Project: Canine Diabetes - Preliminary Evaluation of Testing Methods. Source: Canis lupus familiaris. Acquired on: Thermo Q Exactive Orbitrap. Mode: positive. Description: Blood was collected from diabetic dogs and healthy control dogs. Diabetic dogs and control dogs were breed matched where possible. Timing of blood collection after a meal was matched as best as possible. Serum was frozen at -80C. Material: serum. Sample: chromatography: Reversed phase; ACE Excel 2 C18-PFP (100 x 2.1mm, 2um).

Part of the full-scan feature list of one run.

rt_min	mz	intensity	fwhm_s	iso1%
0.89	141.091	1.9e5	14	-
0.89	139.075	1.7e5	3	-
0.90	84.044	1.7e5	15	-
0.90	91.027	5.7e5	2	-
0.90	231.145	2.6e5	2	-
0.90	143.106	2.5e5	14	-
0.90	245.135	6.1e5	2	-
0.91	131.081	4.2e5	2	-
0.91	142.962	1.8e5	4	-
0.91	130.086	1.1e6	2	10
0.91	90.091	2.4e5	2	-
0.91	110.009	1.9e5	15	-
0.92	206.088	5.9e5	2	-
0.92	128.521	5.9e5	2	-
0.92	143.056	4.5e5	2	-
0.92	147.112	2.1e5	3	-
0.92	171.051	1.3e6	2	6
0.92	142.024	9.9e5	2	-
0.92	211.043	7.3e5	2	-
0.92	152.584	2.6e5	2	-
0.92	86.071	2.3e5	2	-
0.92	231.133	2.0e5	2	-
0.92	243.003	1.7e5	2	-
0.92	143.526	6.1e5	2	-
0.92	137.526	3.6e5	2	-
0.92	123.594	2.6e5	2	-
0.92	198.018	2.3e5	2	-
0.92	139.062	1.9e5	3	-
0.93	173.092	3.9e5	3	-
0.93	70.013	8.9e5	1	-
0.93	81.521	8.7e5	11	-
0.93	237.180	3.5e5	2	-
0.93	136.507	2.4e5	2	-
0.93	205.081	2.1e5	3	-
0.93	186.087	2.7e5	2	-
0.94	163.110	1.1e6	2	-
0.94	102.091	3.3e5	9	-
0.94	146.081	1.0e6	2	9
0.94	85.028	4.4e5	2	-
0.94	171.992	3.5e5	15	-
0.94	176.091	2.5e5	3	-
0.94	111.039	2.5e5	9	-
0.95	279.191	4.1e5	2	19
0.95	162.327	3.5e5	2	-
0.95	143.031	3.1e5	5	-
0.95	155.053	2.8e5	2	-
0.95	161.894	2.7e5	2	-
0.95	97.076	3.7e5	2	-
0.95	108.536	2.6e5	4	-
0.95	180.990	1.8e5	10	-
0.95	215.015	1.6e5	2	-
0.95	166.026	3.0e5	2	-
0.95	145.035	1.9e5	14	-
0.95	223.988	1.8e5	9	-
0.95	161.900	1.6e5	2	-
0.96	168.032	6.4e5	2	-
0.96	210.060	3.4e5	2	-
0.96	126.022	2.6e5	3	-
0.96	200.995	2.3e5	13	-
0.96	82.026	1.9e5	13	-
0.96	196.063	6.9e5	2	-
0.96	157.061	4.7e5	2	-
0.96	139.042	3.3e5	2	-
0.96	197.089	2.8e5	3	-
0.96	132.065	9.4e5	3	-
0.96	176.971	2.2e5	13	-
0.97	153.021	7.4e5	3	5
0.97	184.985	5.8e5	15	-
0.97	118.526	4.3e5	4	-
0.97	123.011	6.5e5	3	-
0.97	115.075	3.5e5	89	-
0.97	201.061	2.1e5	2	-
0.98	121.028	1.7e5	4	-
0.98	132.102	7.9e5	2	6
0.98	184.071	7.5e5	2	6
0.98	205.001	2.9e5	4	-
0.98	190.082	1.9e5	2	-
0.99	109.520	6.0e5	5	-
0.99	167.012	5.4e5	15	-
0.99	282.118	2.6e5	2	12
0.99	171.185	2.4e5	3	-
0.99	116.966	2.4e5	14	-
0.99	103.039	1.2e6	3	5
0.99	150.014	3.8e5	15	-
1.00	85.028	3.5e5	8	-
1.00	233.124	5.9e5	3	8
1.00	139.982	6.2e5	19	-
1.00	212.102	2.5e5	2	-
1.01	239.123	8.7e5	2	8
1.01	113.071	2.5e5	2	-
1.01	261.105	2.0e5	2	-
1.01	157.974	2.0e5	13	-
1.01	158.003	4.5e5	16	-
1.01	165.123	3.2e5	3	-
1.02	158.961	9.3e5	17	-
1.02	148.976	5.5e5	16	-
1.02	158.045	3.5e5	2	-
1.02	166.084	3.2e5	3	-
1.02	162.007	2.6e5	14	-
1.02	186.980	2.4e5	14	-
1.02	175.071	9.2e5	2	6
1.02	120.981	4.3e5	16	-
1.02	128.019	4.1e5	14	-
1.02	112.076	3.3e5	3	-
1.02	187.071	1.7e5	3	-
1.02	148.018	1.7e5	10	-
1.02	161.969	1.7e5	9	-
1.03	225.123	9.4e5	2	11
1.03	130.086	6.0e5	3	7
1.03	109.032	4.7e5	2	-
1.03	229.129	9.9e5	2	10
1.04	120.076	2.0e5	3	-
1.04	122.019	4.5e5	21	-
1.04	156.042	2.2e5	8	-
1.05	189.123	1.0e6	2	8
1.05	125.071	5.7e5	3	7
1.05	173.165	1.1e6	3	10
1.05	146.044	1.1e6	3	5
1.05	132.102	6.1e5	2	7
1.05	128.034	3.7e5	3	-
1.06	138.599	2.4e5	2	-
1.07	100.033	3.0e5	14	-
1.07	129.026	1.1e6	2	-
1.07	117.518	6.3e5	2	-
1.07	106.050	3.4e5	2	-
1.07	123.026	2.8e5	2	-
1.07	295.095	4.6e5	2	15
1.07	98.512	3.3e5	15	-
1.07	170.042	2.3e5	3	-
1.07	108.513	1.9e5	2	-
1.08	190.107	4.4e5	3	10
1.08	130.050	3.8e5	6	-
1.08	126.998	1.9e5	14	-
1.08	120.020	1.8e5	2	-
1.08	99.003	1.8e5	13	-
1.08	226.118	1.1e6	2	-
1.08	126.066	4.6e5	1	-
1.08	130.008	3.2e5	19	-
1.08	172.096	2.8e5	1	-
1.08	202.107	2.0e5	2	-
1.08	143.958	1.8e5	14	-
1.08	162.997	1.7e5	13	-
1.08	174.087	4.0e5	2	-
1.09	249.107	6.3e5	2	-
1.09	220.068	2.8e5	1	-
1.09	197.089	1.7e5	1	-
1.09	176.128	4.2e5	1	-
1.09	185.064	2.3e5	1	-
1.09	292.149	2.1e5	1	-
1.09	150.022	1.8e5	2	-
1.09	203.034	1.1e6	2	-
1.09	181.052	9.7e5	2	-
1.09	298.131	6.7e5	2	-
1.09	197.053	3.7e5	2	-
1.10	131.117	7.6e5	2	-
1.10	289.083	2.2e5	1	-
1.10	73.078	3.7e5	2	-
1.11	202.038	1.1e6	3	-
1.11	390.190	8.7e5	2	16
1.11	162.050	7.2e5	3	-
1.11	101.060	1.2e6	3	-
1.11	235.164	8.3e5	2	-
1.11	319.117	7.1e5	2	-
1.11	245.160	4.9e5	2	-
1.11	220.049	2.9e5	1	-
1.11	148.096	9.9e5	2	-
1.11	100.075	6.0e5	2	-
1.11	273.111	4.7e5	1	-
1.11	218.010	4.2e5	3	-
1.11	99.055	3.4e5	80	-
1.11	259.164	2.1e5	2	-
1.12	203.052	8.3e5	4	-
1.12	127.075	3.1e5	68	-
1.12	162.075	2.0e5	3	-
1.12	335.088	2.3e5	2	-
1.12	111.044	2.0e5	61	-
1.13	89.035	2.9e5	79	-
1.13	70.013	9.3e5	11	-
1.13	168.076	3.0e5	2	-
1.13	231.097	1.9e5	2	-
1.13	239.100	5.1e5	2	-
1.13	109.521	4.7e5	2	-
1.14	81.521	8.3e5	3	-
1.14	136.048	2.4e5	5	-
1.14	255.096	1.8e5	2	-
1.14	182.078	5.0e5	2	-
1.14	205.002	2.4e5	2	-
1.14	106.992	1.8e5	3	-
1.14	118.525	2.5e5	2	-
1.14	143.958	1.8e5	5	-
1.15	102.055	6.1e5	2	-
1.15	143.106	1.7e5	63	-
1.15	129.102	6.6e5	2	-
1.15	74.060	3.2e5	52	-
1.15	126.066	3.0e5	2	-
1.15	148.060	2.5e5	2	-
1.15	99.003	2.3e5	5	-
1.15	176.971	1.8e5	3	-
1.16	153.066	5.4e5	2	-
1.16	128.082	3.4e5	2	-
1.16	116.967	2.4e5	4	-
1.16	104.071	7.2e5	2	4
1.16	126.998	2.0e5	3	-
1.16	120.077	1.7e5	50	-
1.17	126.052	2.5e5	2	-
1.17	198.087	1.7e5	2	-
1.17	124.526	5.0e5	2	-
1.17	141.074	1.7e5	2	-
1.18	176.103	4.6e5	2	-
1.18	133.531	2.0e5	2	-
1.18	133.049	8.6e5	2	-
1.18	140.023	2.3e5	2	-
1.18	173.092	4.3e5	2	-
1.18	128.070	4.1e5	5	8
1.18	100.039	3.0e5	61	-
1.18	168.086	2.8e5	2	-
1.18	142.086	2.2e5	2	-
1.18	149.028	2.0e5	1	-
1.19	140.032	7.2e5	2	-
1.19	146.081	4.5e5	4	-
1.19	216.029	3.2e5	2	-
1.19	239.105	1.8e5	2	-
1.19	188.091	3.3e5	2	-
1.19	144.992	1.9e5	56	-
1.19	153.013	6.9e5	3	-
1.19	203.113	6.2e5	2	-
1.19	128.986	6.0e5	3	-
1.19	165.007	5.4e5	3	-
1.19	76.039	4.2e5	2	-
1.19	131.027	3.2e5	3	-
1.19	265.022	3.2e5	3	-
1.19	201.007	2.7e5	3	-
1.19	237.027	2.5e5	3	-
1.19	149.094	2.0e5	2	-
1.19	162.076	1.6e5	2	-
1.20	188.023	1.3e6	3	6
1.20	139.531	8.9e5	3	-
1.20	110.012	7.0e5	3	-
1.20	174.076	5.9e5	1	-
1.20	216.017	5.1e5	4	-
1.20	205.118	4.7e5	2	-
1.20	219.017	4.1e5	3	-
1.20	190.963	4.0e5	3	-
1.20	85.510	2.9e5	3	-
1.20	110.975	2.6e5	3	-
1.20	117.025	2.4e5	3	-
1.20	251.033	1.9e5	3	-
1.20	210.087	1.7e5	1	-
1.20	232.049	1.7e5	2	-
1.20	152.002	8.4e5	3	-
1.20	315.018	7.5e5	3	16
1.20	113.964	7.2e5	63	-
1.20	115.530	7.1e5	3	-
1.20	146.996	6.3e5	3	-
1.20	155.028	5.5e5	3	13
1.20	187.107	5.4e5	2	12
1.20	112.526	5.1e5	3	-
1.20	119.519	4.8e5	2	-
1.20	152.068	4.1e5	1	-
1.20	99.512	3.6e5	3	-
1.20	226.037	3.0e5	2	-
1.20	225.034	3.0e5	3	-
1.20	242.997	2.8e5	4	-
1.20	177.024	2.8e5	3	14
1.20	159.014	2.3e5	3	-
1.20	176.091	2.3e5	1	-
1.20	185.984	2.1e5	3	-
1.20	128.525	2.0e5	2	-
1.20	233.981	1.3e6	3	8
1.20	98.984	4.2e5	62	-
1.20	104.022	2.9e5	3	-
1.20	92.026	2.3e5	3	-
1.21	176.029	8.2e5	4	-
1.21	90.055	6.9e5	2	-
1.21	143.081	4.7e5	2	-
1.21	124.034	3.8e5	3	-
1.21	244.111	3.5e5	1	13
1.21	236.094	3.1e5	2	-
1.21	275.008	2.1e5	3	-
1.21	178.118	2.0e5	2	-
1.21	91.039	2.0e5	2	-
1.21	171.024	1.9e5	3	-
1.21	260.196	1.8e5	1	-
1.21	212.102	1.3e6	1	9
1.21	134.117	6.6e5	2	-
1.21	132.102	5.1e5	2	-
1.21	262.128	3.9e5	1	13
1.21	126.536	3.3e5	3	-
1.21	181.008	2.2e5	3	-
1.21	106.525	1.8e5	3	-
1.22	156.102	8.2e5	2	8
1.22	156.076	2.4e5	2	-
1.22	111.020	1.8e5	3	-
1.22	98.512	1.0e6	3	-
1.22	151.018	1.6e5	5	-
1.22	172.956	1.8e5	24	-
1.22	134.081	1.7e5	3	-
1.23	179.013	2.2e5	5	-
1.23	212.004	2.1e5	2	-
1.23	124.039	8.5e5	2	6
1.23	102.091	8.0e5	2	7
1.23	84.081	1.8e5	4	-
1.23	174.034	1.8e5	5	-
1.23	170.976	1.8e5	3	-
1.24	144.102	9.0e5	2	8
1.24	157.097	4.4e5	2	8
1.24	202.050	2.3e5	2	-
1.24	88.039	7.4e5	2	-
1.24	171.076	4.9e5	3	8
1.24	211.105	2.1e5	2	-
1.25	159.076	5.9e5	2	6
1.25	155.081	7.5e5	2	8
1.26	117.017	3.3e5	2	-
1.26	234.144	2.2e5	2	-
1.26	105.509	2.0e5	2	-
1.27	211.068	1.1e6	2	8
1.27	172.060	5.5e5	2	7
1.27	134.534	4.6e5	2	-
1.27	123.026	2.3e5	2	-
1.27	143.539	3.8e5	2	-
1.27	132.031	2.9e5	3	-
1.27	100.029	2.1e5	34	-
1.28	102.034	1.1e6	18	-
1.28	148.042	6.4e5	4	-
1.28	162.076	4.1e5	2	8
1.28	86.060	5.3e5	6	-
1.28	219.133	4.5e5	2	8
1.29	82.537	1.8e5	15	-
1.29	85.028	3.4e5	15	-
1.30	227.086	6.6e5	3	5
1.30	110.060	4.3e5	3	6
1.30	145.035	1.9e5	21	-
1.30	202.050	1.6e5	3	-
1.31	138.052	1.7e5	3	-
1.31	111.055	1.6e5	4	-
1.32	167.012	6.5e5	46	-
1.32	148.060	2.4e5	3	-
1.32	176.971	1.7e5	45	-
1.33	148.018	1.9e5	51	-
1.33	205.034	1.8e5	7	-
1.33	91.027	6.4e5	64	-
1.34	247.092	4.3e5	3	10
1.34	115.050	2.9e5	4	-
1.34	172.542	2.2e5	3	-
1.35	113.034	1.0e6	3	4
1.35	146.045	3.4e5	3	-
1.36	156.042	1.8e5	18	-
1.36	120.024	4.0e5	56	-
1.36	130.008	3.3e5	56	-
1.36	162.997	1.8e5	39	-
1.37	269.074	1.7e5	3	-
1.37	111.039	2.5e5	12	-
1.38	92.522	2.5e5	51	-
1.38	132.003	2.3e5	46	-
1.38	171.149	1.8e5	74	-
1.38	188.034	3.1e5	2	-
1.38	74.023	1.7e5	3	-
1.39	229.118	7.6e5	3	13
1.39	170.024	3.5e5	3	-
1.39	234.010	3.2e5	3	14
1.39	186.956	1.9e5	50	-
1.39	180.989	1.8e5	61	-
1.39	142.962	1.7e5	13	-
1.39	212.102	3.3e5	2	-
1.40	171.534	1.0e6	3	-
1.40	183.042	1.7e5	3	-
1.40	209.055	2.8e5	3	10
1.41	128.070	6.2e5	5	8
1.41	208.094	4.6e5	2	9
1.41	136.062	5.9e5	3	5
1.42	88.076	2.8e5	61	-
1.42	131.045	1.7e5	3	-
1.43	174.038	2.9e5	4	-
1.44	267.154	4.1e5	2	11
1.44	179.139	2.3e5	4	-
1.45	150.077	1.7e5	2	-
1.45	129.052	6.0e5	3	5
1.45	202.107	1.7e5	7	-
1.47	176.128	1.9e5	8	-
1.49	159.076	4.6e5	3	6
1.49	119.016	2.3e5	3	-
1.49	159.008	2.2e5	3	-
1.50	137.026	1.1e6	3	4
1.50	157.974	2.1e5	62	-
1.51	161.969	1.7e5	57	-
1.51	162.007	2.6e5	56	-
1.53	124.051	5.8e5	3	-
1.53	112.087	4.1e5	3	-
1.53	358.055	2.4e5	4	-
1.53	413.163	1.7e5	4	25
1.53	296.084	8.7e5	4	12
1.53	569.180	3.3e5	3	27
1.53	100.033	4.0e5	49	-
1.53	139.050	2.4e5	3	-
1.54	517.188	3.2e5	2	24
1.55	217.129	2.7e5	3	-
1.55	247.118	1.8e5	2	-
1.56	124.063	1.1e6	4	7
1.56	117.055	4.8e5	64	-
1.56	263.171	3.0e5	2	10
